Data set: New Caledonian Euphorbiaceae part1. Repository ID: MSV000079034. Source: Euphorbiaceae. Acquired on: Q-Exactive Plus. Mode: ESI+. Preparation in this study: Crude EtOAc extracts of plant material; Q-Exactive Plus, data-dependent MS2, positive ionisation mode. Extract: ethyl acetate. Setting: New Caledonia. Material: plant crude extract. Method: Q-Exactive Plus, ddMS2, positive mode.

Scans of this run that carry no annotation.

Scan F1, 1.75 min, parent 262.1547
>15%: m/z 204.1131,244.1444,262.1548
<15%: m/z 84.0813,85.0653,109.0763,126.1026,205.1170,220.1447,245.1478

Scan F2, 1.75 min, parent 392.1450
>15%: m/z 100.0508,126.1026,140.0817,149.0233,184.1080,392.1445
<15%: m/z 57.0706,71.0861,84.0811,166.0975,185.1115,190.1338,204.1130,209.0447,290.0769,308.0875

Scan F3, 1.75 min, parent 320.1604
>15%: m/z 205.1210,248.1028,248.1754,260.1383,276.1703,320.1604
<15%: m/z 84.0811,126.1025,133.0648,152.0818,166.0976,178.1340,190.0972,192.1128,194.0923,204.1132,206.1270,242.1294,249.1066,249.1788,258.1598,259.1311,274.1546,277.1731,284.1394,292.1657,302.1498

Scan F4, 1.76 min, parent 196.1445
>15%: m/z 84.0812,126.1026,196.1443
<15%: m/z 118.9251,127.1061

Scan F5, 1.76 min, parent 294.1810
>15%: m/z 210.1236,250.1549,294.1804
<15%: m/z 84.0811,96.0810,109.0762,110.0603,126.1025,136.0867,150.0914,152.0816,164.0813,168.1015,178.0970,180.0767,181.0829,191.1366,192.1135,204.1131,205.1204,206.0923,206.1263,207.0956,208.1441,211.1264,220.1071,230.1284,234.9879,244.1441,248.1387,251.1575,252.1589,262.1545,276.1345,276.1707

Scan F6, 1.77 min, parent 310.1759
>15%: m/z 84.0812,126.1026,292.1652,310.1759
<15%: m/z 95.0858,96.0811,109.0762,110.0967,111.0807,112.1122,127.0867,139.0755,140.1069,152.0817,156.1018,184.0964,206.1546,208.1085,220.1805,236.1758,246.1595,248.1757,250.1546,264.1703,266.1860,293.1686

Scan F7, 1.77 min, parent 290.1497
>15%: m/z 204.1130,290.1497
<15%: m/z 84.0812,96.0811,109.0761,126.1026,205.1167,244.1442

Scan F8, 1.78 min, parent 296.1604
>15%: m/z 126.1026,204.1129,246.1235,264.1339
<15%: m/z 84.0821,142.0974,152.0815,180.0765,212.1390,226.1548,247.1269,265.1369,296.1590

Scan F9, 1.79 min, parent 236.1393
>15%: m/z 84.0812,204.1129,219.1125,236.1391
<15%: m/z 55.9351,57.0704,67.0548,68.0499,73.0652,85.0651,99.0805,100.0760,109.0762,110.0602,123.0553,125.0712,126.1025,128.0706,135.0554,153.0655,159.0915,170.0922,176.1182,179.1051,183.9120,187.0863,191.1179,201.9225,205.1168,206.1287,208.1442,213.9225,218.1290,218.1652,220.1157,221.1158

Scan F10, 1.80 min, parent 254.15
>15%: m/z 84.0811,99.0807,126.1025,180.1130,194.1286,222.1234,236.1391,254.1496
<15%: m/z 58.0658,64.0215,67.0546,85.0651,85.0844,109.0761,110.0601,152.0816,166.1338,170.0921,179.1058,195.1322,196.1084,208.1435,223.1268,237.1434

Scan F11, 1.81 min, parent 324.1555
>15%: m/z 84.0812,85.0652,96.0811,108.0809,109.0888,124.0758,126.1025,127.0866,138.1022,152.1067,154.0610,170.0809,178.1337,194.1161,196.1077,240.0978,280.1652,324.1548
<15%: m/z 58.0657,87.0444,114.0914,126.0660,142.0611,142.0975,152.0449,152.0818,164.1180,166.0971,176.0821,192.1128,208.1080,222.1233,236.1026,238.1188,262.1555,292.1642

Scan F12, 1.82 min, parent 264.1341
>15%: m/z 204.1129,264.1339
<15%: m/z 84.0812,109.0762,194.0922,205.1175,236.1391,246.1597

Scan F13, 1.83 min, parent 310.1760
>15%: m/z 84.0812,208.1078,226.1184,292.1650,310.1761
<15%: m/z 58.0657,85.0651,100.0509,109.0762,110.0966,126.1026,127.0862,140.0819,140.1071,142.0978,156.1017,164.0822,166.0977,180.1133,184.0973,184.1094,192.1127,227.1218,248.1759,250.1555,264.1701,266.1505,266.1868

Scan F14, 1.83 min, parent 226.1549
>15%: m/z 208.1443,226.1548
<15%: m/z 58.0658,84.0811,142.0974,180.1493,194.1287,198.1600,209.1478

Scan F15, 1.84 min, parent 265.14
>15%: m/z 109.0762,204.1130,205.1168,206.1287
<15%: m/z 110.0602,194.0923,236.1391,265.1372

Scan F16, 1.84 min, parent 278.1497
>15%: m/z 190.1337,260.1391
<15%: m/z 208.1442,214.1337,232.1442,242.1287,261.1422,278.1504

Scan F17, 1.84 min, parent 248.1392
>15%: m/z 248.1392
<15%: m/z 84.0812,96.0810,109.0762,110.0601,112.0758,126.1027,139.0865,182.0925,203.1176,204.1127,205.1343,220.1444,221.1451

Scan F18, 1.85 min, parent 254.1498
>15%: m/z 180.1129,222.1235
<15%: m/z 179.1048,181.1164,223.1269,236.1392

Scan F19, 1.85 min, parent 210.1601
>15%: m/z 84.0812,127.0866,210.1600
<15%: m/z 109.0763

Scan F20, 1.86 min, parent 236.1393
>15%: m/z 84.0812,219.1125,236.1391
<15%: m/z 55.9351,57.0704,67.0549,85.0652,99.0806,100.0759,109.0763,110.0603,114.0912,123.0551,126.1028,128.0706,135.0551,149.0711,153.0655,165.1021,166.1337,169.9324,170.0926,179.1051,183.9120,191.1179,201.9231,204.0897,204.1131,206.1282,208.1442,213.9230,218.0922,220.1165,221.1156

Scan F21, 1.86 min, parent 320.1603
>15%: m/z 84.0812,85.0652,126.1026,133.0647,162.1023,258.1599,284.1391,302.1497,320.1603
<15%: m/z 134.0680,159.1013,164.0817,202.1338,228.1501,256.1436,259.1632,274.1547,276.1702

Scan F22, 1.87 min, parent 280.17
>15%: m/z 220.1443,262.1548
<15%: m/z 84.0812,126.1019,149.0231,204.1128,206.0923,221.1475,244.1439,261.1422,263.1580

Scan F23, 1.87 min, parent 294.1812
>15%: m/z 84.0812,109.0650,114.0916,126.1026,152.0817,244.1441,262.1546,276.1702,294.1808
<15%: m/z 85.0650,109.0763,110.0607,115.0948,140.1069,141.0908,166.0976,169.0856,178.0977,180.1128,202.1338,204.1127,206.1283,209.1649,210.1236,218.1289,220.1080,234.1597,234.9878,245.1477,247.1627,248.1758,262.1190,263.1577,276.1355,277.1439,277.1744

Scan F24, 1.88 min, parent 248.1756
>15%: m/z 84.0811,248.1758
<15%: m/z 85.0845,109.0762,140.1068,159.0803,165.1020,206.1285,231.1490

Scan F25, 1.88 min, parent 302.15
>15%: m/z 114.0914,126.1025
<15%: m/z 84.0811,115.0948,132.1016,204.1128,228.1590,302.1484

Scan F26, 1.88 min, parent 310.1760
>15%: m/z 84.0812,246.1598,292.1651,310.1758
<15%: m/z 85.0846,96.0809,114.0915,126.1025,166.0974,180.1125,206.1286,226.1185,250.1550,264.1698,266.1863,274.1549,293.1690

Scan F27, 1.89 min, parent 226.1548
>15%: m/z 208.1442,226.1546
<15%: m/z 58.0656,64.0622,67.0547,72.0811,84.0812,99.0806,126.1027,142.0974,143.0813,180.1491,194.1286,198.1596,206.1286,209.1478

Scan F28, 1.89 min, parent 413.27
>15%: m/z 126.1026,190.1337,192.1493,206.1286,207.1319,287.1860,312.1816,338.1972,352.2129,353.2238,395.2549,396.2415
<15%: m/z 84.0799,127.1046,191.1412,222.1236,259.1638,269.1765,287.1570,313.2056,329.2092,339.2004,384.2585

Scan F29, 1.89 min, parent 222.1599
>15%: m/z 176.1181,191.1415,222.1598
<15%: m/z 150.1024,177.1216,192.1451

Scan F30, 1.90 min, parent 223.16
>15%: m/z 150.1025,176.1181,177.1216,191.1415
<15%: m/z 192.1450,223.1633

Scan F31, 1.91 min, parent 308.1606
>15%: m/z 178.0974,180.1131,264.1706,308.1606
<15%: m/z 64.0051,84.0812,110.0968,126.1029,138.0910,154.0612,181.1171,204.1130,206.0922,221.1160,224.1026,242.1287,246.1238,250.1184,260.1400,262.1552,265.1730,281.0809,290.1501

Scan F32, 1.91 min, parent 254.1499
>15%: m/z 152.0817,180.1129,222.1235,254.1499
<15%: m/z 84.0812,99.0807,126.1026,153.0856,194.1287,223.1266,236.1391

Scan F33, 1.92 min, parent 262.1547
>15%: m/z 220.1445,262.1551
<15%: m/z 84.0813,108.0813,109.0762,110.0603,126.1026,137.0707,162.1027,202.1344,204.1131,216.1495,221.1480,234.1606,244.1444

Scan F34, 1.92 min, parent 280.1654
>15%: m/z 84.0799,220.1445,262.1550,280.1658
<15%: m/z 60.0552,126.1027,149.0234,152.0816,178.0974,192.1500,204.1132,221.1478,222.1240,234.1605,244.1447,263.1580

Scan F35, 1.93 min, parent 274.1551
>15%: m/z 274.1551
<15%: m/z 84.0812,109.0761,110.0968,138.0913,184.0966,204.1132,205.1163,208.1078,218.1650,246.1602,247.1625,257.1280

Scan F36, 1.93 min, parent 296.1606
>15%: m/z 84.0812,126.1027,190.0975,246.1237,278.1499
<15%: m/z 109.0763,117.0550,218.1289,247.1269,279.1529,296.1602

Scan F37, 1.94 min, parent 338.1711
>15%: m/z 84.0812,126.1026,133.0648,192.1131,204.1131,233.1158,250.1187,251.1263,258.1601,276.1701,292.1656,310.0797,320.1607,338.1711
<15%: m/z 96.0812,166.0977,177.0547,178.1339,180.1131,191.1050,193.1167,206.1292,232.1081,234.1219,248.1753,252.1299,259.1636,274.1552,282.0841,284.1395,302.1497,309.0745,321.1620

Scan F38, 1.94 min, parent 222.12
>15%: m/z 176.1182,191.1417
<15%: m/z 150.1026,177.1218,192.1453

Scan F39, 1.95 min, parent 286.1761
>15%: m/z 99.0807,180.1130,222.1236,236.1391,254.1497
<15%: m/z 170.0923,181.1165,196.1081,212.1030,223.1266,268.1654

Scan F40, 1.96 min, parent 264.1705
>15%: m/z 166.0974,204.1129,246.1598,264.1703
<15%: m/z 84.0811,109.0761,110.0962,111.0806,113.0965,126.1026,128.1070,138.1026,152.0815,167.1013,180.1126,190.1339,203.1173,205.1163,206.1286,218.1288,218.1640,220.1439,236.1754,237.1789,246.1243,247.1628
